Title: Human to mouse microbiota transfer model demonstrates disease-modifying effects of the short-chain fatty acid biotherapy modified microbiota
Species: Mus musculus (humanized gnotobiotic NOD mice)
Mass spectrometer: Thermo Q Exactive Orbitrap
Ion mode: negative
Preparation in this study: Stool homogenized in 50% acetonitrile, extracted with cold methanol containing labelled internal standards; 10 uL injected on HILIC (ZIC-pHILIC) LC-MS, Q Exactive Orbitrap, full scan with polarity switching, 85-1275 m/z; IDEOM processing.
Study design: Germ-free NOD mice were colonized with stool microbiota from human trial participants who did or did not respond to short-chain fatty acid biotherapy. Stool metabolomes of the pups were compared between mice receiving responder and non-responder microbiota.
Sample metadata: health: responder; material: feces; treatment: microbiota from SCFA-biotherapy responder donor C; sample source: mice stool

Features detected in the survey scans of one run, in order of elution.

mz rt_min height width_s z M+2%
639.155 5.14 1.2e6 24 - -
281.067 5.14 1.1e6 26 - -
304.069 5.14 8.3e5 10 - -
336.108 5.14 7.5e5 24 - -
297.041 5.14 7.1e5 21 - -
245.048 5.14 5.6e5 16 - -
241.107 5.14 5.5e5 26 - -
376.103 5.14 5.2e5 15 - -
321.098 5.14 4.6e5 20 - -
353.087 5.14 4.1e5 24 - -
255.087 5.14 4.1e5 77 - -
365.136 5.16 1.4e6 15 - -
337.092 5.16 1.1e6 22 - -
257.139 5.16 7.4e5 17 - -
409.177 5.16 6.5e5 15 - -
350.125 5.16 6.2e5 15 - -
281.115 5.16 5.0e5 20 - -
339.107 5.16 4.7e5 15 - -
355.103 5.16 4.6e5 28 - -
273.098 5.16 3.8e5 5 - -
313.092 5.16 3.8e5 26 - -
265.120 5.16 3.5e5 5 - -
256.065 5.17 1.8e6 26 - -
307.083 5.17 9.3e5 16 - -
282.098 5.17 6.6e5 21 - -
199.109 5.17 6.2e5 16 - -
286.093 5.17 5.4e5 38 - -
314.109 5.17 5.1e5 16 - -
395.098 5.17 5.0e5 35 - -
305.068 5.17 4.6e5 16 - -
280.118 5.17 4.6e5 21 - -
337.141 5.17 4.4e5 7 - -
347.136 5.19 2.0e6 14 1 -
295.082 5.19 1.6e6 35 - -
224.093 5.19 1.4e6 30 - -
287.151 5.19 1.4e6 31 - -
238.072 5.19 1.3e6 50 - -
269.102 5.19 9.7e5 27 - -
270.097 5.19 9.0e5 21 - -
378.118 5.19 8.7e5 30 - -
254.066 5.19 6.5e5 20 - -
283.082 5.19 6.5e5 22 - -
222.077 5.19 6.0e5 24 - -
217.108 5.19 5.4e5 75 - -
426.160 5.19 4.8e5 8 - -
366.118 5.19 4.6e5 22 - -
387.178 5.19 4.4e5 17 - -
338.089 5.19 4.1e5 12 - -
87.009 5.19 3.9e5 8 - -
315.071 5.19 3.8e5 22 - -
354.174 5.19 3.7e5 5 - -
380.135 5.19 3.5e5 66 - -
333.190 5.19 3.5e5 8 - -
303.090 5.20 2.7e6 23 - -
254.102 5.20 1.8e6 22 - -
250.072 5.20 1.3e6 75 - -
293.151 5.20 1.1e6 25 - -
228.088 5.20 6.8e5 36 - -
609.145 5.20 6.6e5 28 - -
407.148 5.20 5.6e5 11 - -
138.056 5.20 4.4e5 30 - -
320.078 5.20 4.1e5 20 - -
333.110 5.20 3.5e5 6 - -
312.157 5.20 3.3e5 9 - -
323.141 5.20 2.9e5 30 - -
114.068 5.22 1.6e6 20 - -
208.061 5.22 1.0e6 30 - -
209.082 5.22 9.6e5 58 - -
367.102 5.22 5.4e5 30 - -
279.099 5.22 5.2e5 20 - -
376.181 5.22 5.1e5 20 - -
341.087 5.22 4.5e5 34 - -
390.120 5.22 3.7e5 14 - -
455.352 5.22 3.6e5 26 - -
310.129 5.22 2.9e5 14 - -
240.087 5.23 7.7e5 61 - -
192.067 5.23 7.2e5 37 - -
377.218 5.23 6.6e5 27 - -
319.576 5.23 5.8e5 12 - -
315.051 5.23 4.5e5 45 - -
301.073 5.23 3.8e5 16 - -
267.051 5.25 1.2e6 72 - -
244.082 5.25 1.1e6 32 - -
311.077 5.25 1.0e6 30 - -
208.098 5.25 4.7e5 10 - -
206.082 5.25 3.6e5 16 - -
287.093 5.25 3.1e5 48 - -
375.178 5.27 2.3e6 29 - -
301.144 5.27 1.9e6 59 - -
210.077 5.27 8.2e5 62 - -
195.030 5.27 8.0e5 35 - -
225.077 5.27 6.2e5 39 - -
213.077 5.27 5.7e5 76 - -
491.367 5.27 5.2e5 26 - -
323.626 5.27 4.3e5 19 - -
554.139 5.27 4.0e5 12 - -
394.114 5.27 3.6e5 43 - -
435.177 5.27 3.2e5 12 - -
242.090 5.28 1.7e6 31 - -
123.902 5.28 8.5e5 69 - -
